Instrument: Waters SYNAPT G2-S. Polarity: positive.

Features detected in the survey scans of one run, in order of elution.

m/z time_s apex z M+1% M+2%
275.1611 466 4.1e3 - - -
229.1417 466 3.9e3 - - -
333.2027 466 3.0e3 - - -
300.3255 470 5.6e3 - - -
491.2949 470 4.6e3 - - -
513.3104 470 3.9e3 - - -
361.2325 470 1.9e3 - - -
447.2715 475 5.3e3 - - -
469.2853 475 4.0e3 - - -
330.2990 475 3.3e3 - - -
115.9644 475 3.2e3 - - -
272.2940 478 2.6e4 - - -
586.3583 478 8.2e3 2 52 -
139.9880 478 6.6e3 - - -
314.3037 478 4.6e3 - - -
403.2467 478 4.6e3 - - -
652.3967 478 3.7e3 - - -
630.3837 478 3.6e3 2 70 -
608.8728 478 3.4e3 - - -
550.3226 478 3.1e3 - - -
359.2187 478 2.0e3 - - -
498.3062 483 1.8e4 2 48 -
520.3186 483 1.2e4 2 61 -
542.3312 483 1.1e4 2 53 -
564.3440 483 9.6e3 2 60 -
447.2645 483 4.6e3 - - -
681.9178 483 4.6e3 - - -
703.9327 483 2.7e3 - - -
569.6725 483 2.5e3 - - -
615.3781 487 2.0e4 2 60 -
476.2929 487 1.9e4 - - -
454.2796 487 1.6e4 - - -
432.2671 487 1.5e4 - - -
637.3897 487 1.4e4 2 70 -
659.4039 487 1.1e4 2 62 -
841.5438 487 6.6e3 - - -
525.3141 487 6.5e3 - - -
540.3237 487 3.6e3 - - -
461.9393 487 3.3e3 - - -
554.9984 487 3.2e3 - - -
626.3979 487 2.1e3 - - -
549.3371 490 3.9e4 2 57 -
571.3526 490 3.0e4 2 55 -
593.3638 490 2.6e4 2 54 -
710.4378 490 1.2e4 2 65 -
481.2878 490 9.6e3 3 75 -
495.9636 490 8.4e3 3 73 -
732.4505 490 8.2e3 - - -
579.3396 490 6.3e3 - - -
510.6387 490 5.8e3 3 100 -
588.6861 490 3.6e3 3 80 -
141.9835 490 3.1e3 - - -
505.3135 495 4.6e4 2 49 -
644.3990 495 3.8e4 2 66 -
527.3267 495 3.4e4 2 59 -
666.4119 495 2.5e4 2 74 -
688.4253 495 1.3e4 2 70 -
544.6596 495 9.0e3 3 88 -
451.9378 495 8.4e3 - - -
466.6129 495 8.1e3 3 63 -
559.3342 495 7.5e3 3 79 -
663.9345 495 7.0e3 2 76 -
633.4075 495 6.5e3 - - -
574.0097 495 4.8e3 3 81 -
655.4183 495 4.4e3 - - -
685.9454 495 4.3e3 - - -
696.4128 495 3.1e3 - - -
603.3610 495 2.9e3 3 106 -
335.2185 495 2.1e3 - - -
600.3735 499 5.9e4 2 63 -
259.1664 499 5.0e4 - - -
622.3861 499 4.6e4 2 69 -
461.2875 499 3.5e4 - - -
739.4573 499 1.8e4 2 68 -
500.6357 499 1.5e4 3 82 -
515.3104 499 1.5e4 3 79 -
597.8952 499 1.4e4 - - -
608.3632 499 1.3e4 2 37 -
529.9860 499 1.2e4 - - -
761.4710 499 1.0e4 2 88 -
589.3828 499 8.0e3 - - -
593.6927 499 7.7e3 - - -
491.2866 499 7.2e3 - - -
783.4812 499 6.8e3 2 69 -
608.0336 499 5.7e3 - - -
622.7084 499 3.8e3 - - -
606.3798 499 3.5e3 - - -
170.0967 499 1.9e3 - - -
556.3474 504 7.4e4 2 61 -
578.3603 504 5.1e4 2 65 -
673.4203 504 5.0e4 2 72 -
695.4331 504 3.9e4 2 66 -
717.4464 504 2.0e4 2 77 -
471.2853 504 1.8e4 - - -
456.6103 504 1.7e4 - - -
485.9605 504 1.5e4 3 72 -
564.0090 504 1.3e4 3 161 -
549.6680 504 1.3e4 - - -
692.9539 504 1.0e4 - - -
578.6841 504 9.2e3 3 102 -
